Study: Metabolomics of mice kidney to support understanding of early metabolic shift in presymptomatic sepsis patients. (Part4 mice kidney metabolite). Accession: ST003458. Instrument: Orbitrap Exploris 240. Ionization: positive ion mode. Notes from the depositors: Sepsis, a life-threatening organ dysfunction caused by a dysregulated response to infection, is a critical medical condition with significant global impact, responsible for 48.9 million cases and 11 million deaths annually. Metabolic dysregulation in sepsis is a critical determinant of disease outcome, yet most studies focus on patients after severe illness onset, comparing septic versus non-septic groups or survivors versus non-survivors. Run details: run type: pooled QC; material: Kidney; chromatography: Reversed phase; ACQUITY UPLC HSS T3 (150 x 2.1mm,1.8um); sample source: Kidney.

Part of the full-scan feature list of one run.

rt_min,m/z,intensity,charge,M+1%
2.86,133.049,2.3e6,1,5
3.10,189.123,2.8e6,1,9
3.68,136.062,2.2e6,1,6
3.84,132.102,1.1e7,1,6
3.84,86.096,9.5e6,1,0
4.03,96.159,9.3e6,1,6
4.04,142.165,1.8e7,1,7
4.05,141.158,2.6e6,-,-
4.18,86.096,2.5e7,1,0
4.20,132.102,3.6e7,1,6
4.27,143.118,2.5e6,1,8
4.28,137.046,7.8e7,1,6
4.29,159.028,8.9e6,1,6
4.29,273.084,3.9e6,1,12
4.29,295.066,3.5e6,1,11
4.30,224.128,1.9e7,1,13
4.31,248.149,7.1e6,1,12
4.31,288.203,4.1e6,1,11
4.31,80.049,2.4e6,1,5
4.41,219.134,8.3e6,1,10
4.41,264.101,2.6e6,1,10
4.42,182.081,2.4e7,1,10
4.42,165.055,9.3e6,1,10
4.42,136.076,4.1e6,1,9
4.43,338.182,9.7e6,1,16
4.44,288.203,2.4e7,1,13
4.45,158.154,2.3e6,1,10
4.46,345.225,3.0e6,1,15
4.48,269.161,2.8e6,1,13
4.53,202.180,3.9e7,1,12
4.53,306.155,4.3e6,1,13
4.53,213.123,2.3e6,1,12
4.54,282.120,1.4e7,1,11
4.54,371.113,2.8e6,1,16
4.55,248.149,1.3e7,1,12
4.55,204.134,4.0e6,1,8
4.55,431.261,3.0e6,1,21
4.56,384.551,4.3e6,3,56
4.57,153.041,5.3e6,1,6
4.59,260.161,5.0e6,1,13
4.59,381.230,4.1e6,2,40
4.59,175.108,3.9e6,1,8
4.60,233.150,4.3e6,1,10
4.62,171.149,1.9e7,1,10
4.62,267.059,4.2e6,1,10
4.62,113.035,3.6e6,1,4
4.62,306.155,2.7e6,1,13
4.63,221.095,2.7e6,1,9
4.66,338.182,1.4e7,1,16
4.66,247.129,4.5e6,1,11
4.67,312.701,2.6e6,2,33
4.67,338.075,2.2e6,1,10
4.68,260.160,1.2e7,1,11
4.69,327.682,6.4e6,2,32
4.73,123.055,2.3e8,1,0
4.73,124.059,1.5e7,1,2
4.73,260.197,2.4e6,1,14
4.75,233.149,9.1e6,1,10
4.75,374.240,3.7e6,1,17
4.76,194.118,6.8e6,1,12
4.76,271.140,5.2e6,1,11
4.76,294.181,3.9e6,1,17
4.77,267.134,6.6e6,1,14
4.77,500.319,2.7e6,2,54
4.77,219.712,2.3e6,2,26
4.83,288.203,3.6e6,1,12
4.84,276.144,1.9e7,1,13
4.93,261.145,3.5e6,1,10
4.94,153.066,3.3e6,1,8
5.01,203.139,1.4e7,1,10
5.01,86.096,4.0e6,1,5
5.03,288.203,4.6e7,1,12
5.03,247.111,3.8e6,1,11
5.04,261.145,8.3e6,1,13
5.05,322.187,1.6e7,1,16
5.05,269.088,1.3e7,1,12
5.05,537.169,1.2e7,1,24
5.05,262.165,1.1e7,1,14
5.05,559.151,8.8e6,1,25
5.05,529.225,4.4e6,1,24
5.06,362.086,2.9e7,1,12
5.06,138.049,2.2e6,-,-
5.08,291.070,3.8e6,1,11
5.12,86.096,2.2e6,1,10
5.13,189.123,2.3e6,1,8
5.14,203.139,1.5e7,1,9
5.15,151.096,2.9e6,1,5
5.17,346.091,3.2e6,1,12
5.19,137.046,1.1e7,1,6
5.19,275.075,2.5e6,1,11
5.20,487.299,4.7e6,1,24
5.25,189.123,1.8e7,1,9
5.25,86.096,2.4e6,1,5
5.25,72.081,2.4e6,1,4
5.26,69.033,2.6e6,-,-
5.26,144.065,2.5e6,1,8
5.27,219.134,8.7e6,1,9
5.29,260.197,3.7e6,1,13
5.32,217.155,2.2e7,1,11
5.35,153.041,3.2e6,-,-
